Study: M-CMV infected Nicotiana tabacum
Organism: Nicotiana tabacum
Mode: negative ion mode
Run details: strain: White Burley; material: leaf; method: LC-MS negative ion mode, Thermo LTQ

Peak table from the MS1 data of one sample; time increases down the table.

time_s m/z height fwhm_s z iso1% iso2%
34 190.9 9.8e4 2 1 7 -
34 173.0 1.7e4 2 - - -
34 112.0 1.7e4 16 - - -
35 132.9 1.6e6 3 1 4 -
35 194.8 3.3e5 2 1 3 8
35 230.9 5.9e4 2 - - -
35 103.0 5.6e4 3 1 7 -
35 292.7 4.0e4 2 - - -
35 266.8 3.0e4 4 - - -
35 259.1 1.6e4 3 - - -
36 117.0 1.7e5 3 1 5 -
36 144.9 1.0e5 3 - - -
36 115.1 3.4e4 3 - - -
36 275.0 2.7e4 3 - - -
36 305.0 7.9e3 4 - - -
36 357.1 7.8e3 3 - - -
36 294.8 7.1e3 2 - - -
36 95.1 6.6e3 6 - - -
36 274.0 6.3e3 4 - - -
36 206.9 1.3e4 3 - - -
37 146.0 4.6e5 2 1 7 -
37 132.1 2.7e5 1 - - -
37 244.0 4.7e4 2 - - -
37 229.9 3.0e4 1 - - -
37 307.0 1.0e4 3 - - -
37 96.9 8.1e5 2 - - -
37 191.0 3.9e5 2 1 7 3
37 99.0 2.5e5 2 - - -
37 135.0 2.2e5 2 - - -
37 208.9 1.3e5 2 - - -
37 81.0 4.0e4 2 - - -
37 252.9 3.4e4 2 - - -
37 182.0 3.4e4 2 - - -
37 105.0 2.6e4 1 - - -
37 227.0 2.5e4 2 1 27 -
37 175.1 2.0e4 2 - - -
37 170.9 1.9e4 2 - - -
37 271.0 1.6e4 2 - - -
37 326.9 1.3e4 2 - - -
37 167.9 1.3e4 2 - - -
